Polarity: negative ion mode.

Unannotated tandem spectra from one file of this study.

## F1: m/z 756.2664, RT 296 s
|ProductMz|height|
|---:|---:|
|756.266|100|

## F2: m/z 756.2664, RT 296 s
|ProductMz|height|
|---:|---:|
|756.267|3|
|301.091|3|
|300.088|100|
|258.078|37|

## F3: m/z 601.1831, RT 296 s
|ProductMz|height|
|---:|---:|
|601.183|100|

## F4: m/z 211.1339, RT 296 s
|ProductMz|height|
|---:|---:|
|211.134|100|

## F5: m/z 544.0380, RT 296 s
|ProductMz|height|
|---:|---:|
|544.038|100|

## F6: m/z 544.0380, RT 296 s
|ProductMz|height|
|---:|---:|
|482.045|6|
|481.042|100|
|356.036|6|
|327.033|2|
|324.046|3|
|202.079|3|
|123.009|5|
|61.988|3|

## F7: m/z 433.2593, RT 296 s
|ProductMz|height|
|---:|---:|
|433.260|100|
|194.059|44|

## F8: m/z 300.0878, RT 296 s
|ProductMz|height|
|---:|---:|
|300.088|100|

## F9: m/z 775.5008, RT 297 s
|ProductMz|height|
|---:|---:|
|775.502|41|
|774.499|100|

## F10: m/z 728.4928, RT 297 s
|ProductMz|height|
|---:|---:|
|728.493|100|

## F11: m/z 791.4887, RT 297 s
|ProductMz|height|
|---:|---:|
|791.489|100|
|729.496|3|
|728.494|33|
|685.470|6|
|684.467|69|
|654.456|11|
|414.272|4|
|384.262|22|
|366.251|5|
|87.944|5|

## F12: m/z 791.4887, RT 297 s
|ProductMz|height|
|---:|---:|
|791.489|100|
|728.494|34|
|685.469|7|
|684.466|73|
|654.456|12|
|384.261|19|
|202.079|12|

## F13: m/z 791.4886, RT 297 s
|ProductMz|height|
|---:|---:|
|791.489|100|
|728.493|34|
|685.469|5|
|684.467|67|
|654.456|10|
|414.271|4|
|384.261|21|
|366.251|5|
|202.079|5|
|87.944|5|

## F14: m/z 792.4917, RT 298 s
|ProductMz|height|
|---:|---:|
|729.496|10|
|686.472|5|
|685.470|100|
|684.467|10|
|655.459|20|
|270.219|8|
|252.208|6|
|235.182|6|
|202.079|11|
|130.062|5|

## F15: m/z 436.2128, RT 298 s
|ProductMz|height|
|---:|---:|
|436.213|100|

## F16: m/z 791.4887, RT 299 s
|ProductMz|height|
|---:|---:|
|791.490|100|
|728.494|47|
|685.471|7|
|684.467|95|
|654.457|14|
|384.262|15|
|356.230|13|
|202.079|5|
|87.943|5|

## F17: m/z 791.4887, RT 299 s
|ProductMz|height|
|---:|---:|
|791.490|100|
|728.493|47|
|685.470|8|
|684.467|91|
|654.456|13|
|384.261|11|
|356.230|17|

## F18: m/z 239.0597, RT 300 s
|ProductMz|height|
|---:|---:|
|239.060|10|
|224.029|5|
|223.029|100|
|202.079|4|
|91.022|4|

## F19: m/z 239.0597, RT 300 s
|ProductMz|height|
|---:|---:|
|239.060|12|
|224.029|4|
|223.029|100|
|202.079|5|
|91.022|4|

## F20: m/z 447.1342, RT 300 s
|ProductMz|height|
|---:|---:|
|447.135|100|
|202.079|3|

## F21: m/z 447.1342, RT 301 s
|ProductMz|height|
|---:|---:|
|447.134|100|

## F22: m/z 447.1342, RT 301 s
|ProductMz|height|
|---:|---:|
|447.135|100|
|202.079|2|

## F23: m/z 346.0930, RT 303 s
|ProductMz|height|
|---:|---:|
|346.093|100|

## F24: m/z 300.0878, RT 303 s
|ProductMz|height|
|---:|---:|
|300.088|100|

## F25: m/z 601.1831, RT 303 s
|ProductMz|height|
|---:|---:|
|601.183|100|

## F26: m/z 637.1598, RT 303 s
|ProductMz|height|
|---:|---:|
|637.160|100|

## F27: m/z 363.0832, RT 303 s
|ProductMz|height|
|---:|---:|
|202.079|9|
|61.988|100|

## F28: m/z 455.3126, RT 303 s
|ProductMz|height|
|---:|---:|
|455.313|100|

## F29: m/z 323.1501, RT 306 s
|ProductMz|height|
|---:|---:|
|323.150|100|

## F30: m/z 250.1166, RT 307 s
|ProductMz|height|
|---:|---:|
|250.117|16|
|249.113|100|

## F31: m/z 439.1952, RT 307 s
|ProductMz|height|
|---:|---:|
|439.197|100|
|370.125|91|
|192.079|31|
|176.032|51|
|175.028|75|

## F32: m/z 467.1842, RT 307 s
|ProductMz|height|
|---:|---:|
|467.184|100|

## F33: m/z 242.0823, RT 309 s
|ProductMz|height|
|---:|---:|
|242.082|100|

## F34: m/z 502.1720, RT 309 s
|ProductMz|height|
|---:|---:|
|502.172|94|
|487.187|7|
|486.185|29|
|485.182|100|
|243.086|10|
|242.082|64|

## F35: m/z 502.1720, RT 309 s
|ProductMz|height|
|---:|---:|
|502.177|5|
|456.174|5|
|202.079|4|
|61.988|100|

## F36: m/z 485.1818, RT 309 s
|ProductMz|height|
|---:|---:|
|485.186|100|
|439.176|99|

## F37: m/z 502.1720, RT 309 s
|ProductMz|height|
|---:|---:|
|502.176|7|
|456.174|6|
|202.079|5|
|61.988|100|

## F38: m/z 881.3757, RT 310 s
|ProductMz|height|
|---:|---:|
|881.376|100|

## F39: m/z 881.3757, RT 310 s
|ProductMz|height|
|---:|---:|
|881.372|3|
|441.191|26|
|398.205|7|
|397.202|100|
|355.191|9|
|202.079|3|

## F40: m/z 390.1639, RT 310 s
|ProductMz|height|
|---:|---:|
|390.164|26|
|389.160|100|

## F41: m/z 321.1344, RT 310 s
|ProductMz|height|
|---:|---:|
|321.134|100|

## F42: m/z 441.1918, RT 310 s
|ProductMz|height|
|---:|---:|
|441.192|100|
|397.202|92|

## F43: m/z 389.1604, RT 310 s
|ProductMz|height|
|---:|---:|
|389.160|100|

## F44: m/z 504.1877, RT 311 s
|ProductMz|height|
|---:|---:|
|504.188|32|
|443.196|4|
|442.195|28|
|441.192|100|
|438.192|2|
|399.208|3|
|398.205|20|
|397.202|76|
|367.138|7|
|366.134|32|

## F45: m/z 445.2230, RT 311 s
|ProductMz|height|
|---:|---:|
|445.223|100|

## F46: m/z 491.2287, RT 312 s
|ProductMz|height|
|---:|---:|
|491.229|100|

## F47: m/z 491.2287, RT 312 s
|ProductMz|height|
|---:|---:|
|491.229|100|
|202.079|15|

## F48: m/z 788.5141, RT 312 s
|ProductMz|height|
|---:|---:|
|742.509|99|
|698.482|100|
|384.262|42|

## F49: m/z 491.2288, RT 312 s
|ProductMz|height|
|---:|---:|
|491.229|100|
|202.079|12|

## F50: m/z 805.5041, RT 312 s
|ProductMz|height|
|---:|---:|
|805.504|100|

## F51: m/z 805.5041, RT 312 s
|ProductMz|height|
|---:|---:|
|805.505|100|
|742.509|37|
|699.486|8|
|698.483|78|
|668.472|14|
|384.262|25|
|366.251|6|

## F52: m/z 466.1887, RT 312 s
|ProductMz|height|
|---:|---:|
|397.155|37|
|220.062|100|
|219.055|4|
|202.079|3|
|202.051|9|
|190.051|11|
|189.044|3|
|177.093|15|
|176.036|7|
|175.028|10|

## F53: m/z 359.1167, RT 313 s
|ProductMz|height|
|---:|---:|
|359.117|100|

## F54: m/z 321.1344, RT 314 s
|ProductMz|height|
|---:|---:|
|321.134|100|

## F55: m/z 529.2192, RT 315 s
|ProductMz|height|
|---:|---:|
|466.224|100|
|397.153|90|
|220.062|78|
|202.079|37|
|61.988|25|

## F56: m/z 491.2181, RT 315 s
|ProductMz|height|
|---:|---:|
|491.221|69|
|422.149|100|
|202.079|18|
|176.035|66|
|175.028|87|

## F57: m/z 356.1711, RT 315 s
|ProductMz|height|
|---:|---:|
|202.079|20|
|61.988|100|

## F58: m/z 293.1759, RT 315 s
|ProductMz|height|
|---:|---:|
|293.176|59|
|237.110|4|
|236.106|100|
|222.159|3|
|221.155|84|
|220.147|28|
|202.079|10|
|71.014|8|

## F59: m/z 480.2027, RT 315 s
|ProductMz|height|
|---:|---:|
|480.203|100|

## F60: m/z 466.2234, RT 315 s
|ProductMz|height|
|---:|---:|
|466.223|100|

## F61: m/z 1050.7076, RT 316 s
|ProductMz|height|
|---:|---:|
|1050.707|100|

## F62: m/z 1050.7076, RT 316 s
|ProductMz|height|
|---:|---:|
|757.526|9|
|756.524|100|
|713.500|8|
|712.498|82|
|682.488|10|
|414.272|4|
|384.262|43|
|366.251|9|
|297.218|5|
|270.219|4|

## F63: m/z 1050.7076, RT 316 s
|ProductMz|height|
|---:|---:|
|757.527|9|
|756.525|100|
|713.501|8|
|712.499|91|
|682.488|11|
|414.272|5|
|384.262|45|
|366.251|10|
|297.219|6|
|270.219|4|

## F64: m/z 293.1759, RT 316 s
|ProductMz|height|
|---:|---:|
|293.176|10|
|236.105|59|
|222.158|3|
|221.155|100|
|220.147|56|
|205.123|5|
|202.079|7|
|192.116|9|
|177.092|4|
|71.014|7|

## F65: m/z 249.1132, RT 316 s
|ProductMz|height|
|---:|---:|
|249.113|100|

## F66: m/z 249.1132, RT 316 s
|ProductMz|height|
|---:|---:|
|249.113|100|
|205.123|58|

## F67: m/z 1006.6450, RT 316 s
|ProductMz|height|
|---:|---:|
|1006.645|34|
|757.526|7|
|756.524|91|
|713.501|7|
|712.498|86|
|682.488|12|
|384.261|28|
|366.250|6|
|249.113|100|
|205.124|43|

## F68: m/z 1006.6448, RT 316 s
|ProductMz|height|
|---:|---:|
|1006.645|100|

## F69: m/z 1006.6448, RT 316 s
|ProductMz|height|
|---:|---:|
|1006.644|43|
|757.526|10|
|756.524|100|
|713.500|8|
|712.498|81|
|682.487|12|
|384.261|27|
|366.250|6|
|249.113|99|
|205.123|43|

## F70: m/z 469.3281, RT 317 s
|ProductMz|height|
|---:|---:|
|469.328|100|

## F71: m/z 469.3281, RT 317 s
|ProductMz|height|
|---:|---:|
|469.328|100|
|451.317|13|
|425.301|15|
|359.306|13|
|333.291|11|
|202.079|9|
|83.050|8|
|59.014|16|

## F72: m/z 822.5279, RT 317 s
|ProductMz|height|
|---:|---:|
|822.529|100|
|759.533|29|
|715.507|62|
|714.504|17|
|713.501|13|
|685.496|9|
|386.267|7|
|385.265|10|
|384.261|6|
|202.079|8|

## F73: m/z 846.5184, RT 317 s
|ProductMz|height|
|---:|---:|
|846.520|91|
|757.528|3|
|756.524|30|
|713.499|4|
|712.498|31|
|682.488|5|
|384.261|11|
|202.079|6|
|94.059|5|
|88.988|100|

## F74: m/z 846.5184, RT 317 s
|ProductMz|height|
|---:|---:|
|846.520|83|
|756.524|26|
|713.502|4|
|712.498|30|
|682.487|5|
|384.261|10|
|202.079|10|
|94.059|4|
|88.988|100|

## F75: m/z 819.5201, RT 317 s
|ProductMz|height|
|---:|---:|
|819.520|100|
|756.524|34|
|713.501|5|
|712.498|66|
|682.487|8|
|414.272|3|
|384.261|30|
|366.251|5|
|202.079|6|
|91.059|5|

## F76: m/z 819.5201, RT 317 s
|ProductMz|height|
|---:|---:|
|819.520|100|
|757.524|3|
|756.523|34|
|713.499|7|
|712.498|71|
|682.487|11|
|414.272|5|
|384.261|22|
|366.250|5|
|91.059|5|

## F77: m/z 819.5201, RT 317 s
|ProductMz|height|
|---:|---:|
|819.519|100|
|756.524|34|
|713.503|5|
|712.498|65|
|682.487|9|
|414.271|4|
|384.261|20|
|366.251|4|
|202.079|20|
|91.059|5|

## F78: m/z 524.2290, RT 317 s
|ProductMz|height|
|---:|---:|
|524.229|100|

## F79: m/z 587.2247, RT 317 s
|ProductMz|height|
|---:|---:|
|587.225|100|

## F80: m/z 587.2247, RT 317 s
|ProductMz|height|
|---:|---:|
|524.229|100|

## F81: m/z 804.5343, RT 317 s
|ProductMz|height|
|---:|---:|
|804.528|100|
|758.530|17|
|741.533|27|
|714.504|12|
|713.500|3|
|697.506|53|
|696.503|9|
|399.280|7|
|398.277|8|
|202.079|18|

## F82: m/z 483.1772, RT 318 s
|ProductMz|height|
|---:|---:|
|420.182|100|
|351.111|62|
|175.028|53|
|61.988|64|

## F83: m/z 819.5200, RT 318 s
|ProductMz|height|
|---:|---:|
|819.519|100|
|756.524|36|
|713.499|7|
|712.497|74|
|682.486|7|
|414.272|3|
|384.261|28|
|366.251|4|
|202.079|8|
|91.059|5|

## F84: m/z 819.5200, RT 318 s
|ProductMz|height|
|---:|---:|
|819.520|100|
|756.524|31|
|713.499|6|
|712.498|67|
|682.487|11|
|414.272|4|
|384.261|20|
|366.251|5|
|202.079|6|
|91.060|4|

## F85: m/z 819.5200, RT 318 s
|ProductMz|height|
|---:|---:|
|819.521|100|
|756.523|29|
|713.500|7|
|712.497|67|
|682.486|12|
|384.261|20|
|202.079|8|

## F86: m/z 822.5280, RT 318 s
|ProductMz|height|
|---:|---:|
|822.529|100|
|759.533|31|
|715.507|62|
|714.504|19|
|713.501|14|
|685.497|9|
|386.268|7|
|385.264|10|
|384.262|7|
|202.079|10|

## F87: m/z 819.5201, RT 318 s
|ProductMz|height|
|---:|---:|
|819.519|100|
|756.523|34|
|713.498|8|
|712.497|75|
|682.487|9|
|414.272|4|
|384.261|29|
|366.250|4|
|202.079|10|
|91.059|5|

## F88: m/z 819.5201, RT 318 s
|ProductMz|height|
|---:|---:|
|819.520|100|
|757.526|3|
|756.524|32|
|713.500|6|
|712.498|69|
|682.487|11|
|414.272|4|
|384.261|22|
|366.251|5|
|91.059|5|

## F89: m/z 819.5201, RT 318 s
|ProductMz|height|
|---:|---:|
|819.520|100|
|756.524|31|
|713.501|6|
|712.498|68|
|682.488|9|
|414.270|3|
|384.261|24|
|366.250|5|
|202.079|17|
|91.059|5|

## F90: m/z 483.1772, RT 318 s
|ProductMz|height|
|---:|---:|
|483.177|100|

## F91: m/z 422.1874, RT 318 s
|ProductMz|height|
|---:|---:|
|422.187|4|
|420.181|100|

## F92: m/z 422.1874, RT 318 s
|ProductMz|height|
|---:|---:|
|422.190|7|
|353.117|63|
|352.114|26|
|202.079|16|
|178.041|15|
|177.034|57|
|176.032|100|
|175.028|97|

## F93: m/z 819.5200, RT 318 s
|ProductMz|height|
|---:|---:|
|756.525|9|
|713.500|8|
|712.498|100|
|682.488|20|
|414.272|7|
|384.261|9|
|309.229|5|
|270.219|12|
|252.208|10|
|235.181|9|

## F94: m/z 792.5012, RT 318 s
|ProductMz|height|
|---:|---:|
|792.501|100|
|789.509|1|

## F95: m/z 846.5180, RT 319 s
|ProductMz|height|
|---:|---:|
|846.520|86|
|757.528|3|
|756.525|27|
|713.501|3|
|712.498|30|
|682.487|4|
|384.261|11|
|202.079|8|
|94.059|4|
|88.988|100|

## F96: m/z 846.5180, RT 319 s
|ProductMz|height|
|---:|---:|
|846.519|68|
|756.524|23|
|713.499|4|
|712.497|30|
|682.487|4|
|384.261|10|
|202.079|7|
|88.988|100|

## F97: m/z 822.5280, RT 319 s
|ProductMz|height|
|---:|---:|
|820.523|44|
|819.520|100|
|804.536|10|
|803.533|36|
|802.530|79|
|758.530|6|
|757.527|24|
|756.524|57|
|91.058|5|
|84.059|3|

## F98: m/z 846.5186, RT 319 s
|ProductMz|height|
|---:|---:|
|821.525|13|
|820.523|44|
|819.520|100|
|804.536|10|
|803.533|36|
|802.530|79|
|793.504|10|
|792.501|24|
|757.527|24|
|756.524|57|

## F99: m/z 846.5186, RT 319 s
|ProductMz|height|
|---:|---:|
|846.520|66|
|756.525|22|
|712.498|28|
|682.489|5|
|384.262|9|
|202.079|5|
|88.988|100|

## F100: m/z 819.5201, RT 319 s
|ProductMz|height|
|---:|---:|
|819.520|100|
|756.525|33|
|713.500|5|
|712.499|59|
|682.488|8|
|414.272|3|
|384.262|26|
|366.251|4|
|202.079|9|
|91.059|5|

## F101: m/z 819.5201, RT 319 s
|ProductMz|height|
|---:|---:|
|819.521|100|
|757.526|3|
|756.525|39|
|713.501|7|
|712.499|84|
|682.488|13|
|414.272|5|
|384.262|28|
|366.251|6|
|91.059|5|

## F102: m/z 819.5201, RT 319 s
|ProductMz|height|
|---:|---:|
|819.520|100|
|756.524|30|
|713.501|6|
|712.498|64|
|682.487|11|
|414.272|4|
|384.261|21|
|366.251|5|
|202.079|8|
|91.059|5|

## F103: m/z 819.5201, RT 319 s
|ProductMz|height|
|---:|---:|
|819.519|100|
|756.523|33|
|713.500|7|
|712.497|72|
|682.487|13|
|384.261|22|
|202.079|7|

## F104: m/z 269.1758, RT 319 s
|ProductMz|height|
|---:|---:|
|269.176|100|

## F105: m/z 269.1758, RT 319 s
|ProductMz|height|
|---:|---:|
|269.176|100|
|197.155|16|

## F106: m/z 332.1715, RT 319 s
|ProductMz|height|
|---:|---:|
|332.171|100|

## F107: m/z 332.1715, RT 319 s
|ProductMz|height|
|---:|---:|
|269.176|100|
|202.079|11|
|197.155|10|
|61.988|13|

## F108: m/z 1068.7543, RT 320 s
|ProductMz|height|
|---:|---:|
|757.526|8|
|756.524|100|
|713.500|7|
|712.498|81|
|682.488|10|
|414.272|4|
|384.262|48|
|366.251|9|
|297.218|5|
|270.218|4|

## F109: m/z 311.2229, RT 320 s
|ProductMz|height|
|---:|---:|
|311.223|100|
|311.170|54|

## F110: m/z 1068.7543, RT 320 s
|ProductMz|height|
|---:|---:|
|757.526|9|
|756.525|100|
|713.500|7|
|712.499|81|
|682.488|11|
|414.272|4|
|384.262|41|
|366.251|9|
|297.219|5|
|270.219|4|

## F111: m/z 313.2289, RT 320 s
|ProductMz|height|
|---:|---:|
|313.229|100|
|295.219|22|
|202.079|31|
|175.087|16|
|174.086|16|
|115.040|14|
|59.014|13|

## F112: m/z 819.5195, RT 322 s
|ProductMz|height|
|---:|---:|
|819.521|100|
|756.524|34|
|713.500|8|
|712.499|75|
|682.488|12|
|414.272|5|
|384.262|23|
|366.251|5|
|202.079|4|
|91.059|5|

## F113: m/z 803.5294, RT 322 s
|ProductMz|height|
|---:|---:|
|803.528|100|
|743.544|17|
|740.529|27|
|697.506|6|
|696.503|69|
|398.277|16|
|280.236|5|
|279.234|9|
|202.079|6|

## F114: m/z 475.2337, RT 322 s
|ProductMz|height|
|---:|---:|
|475.234|100|

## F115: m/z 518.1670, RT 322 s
|ProductMz|height|
|---:|---:|
|518.167|100|

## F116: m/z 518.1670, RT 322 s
|ProductMz|height|
|---:|---:|
|61.988|100|

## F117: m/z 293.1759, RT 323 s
|ProductMz|height|
|---:|---:|
|293.176|100|

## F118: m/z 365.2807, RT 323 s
|ProductMz|height|
|---:|---:|
|365.281|100|
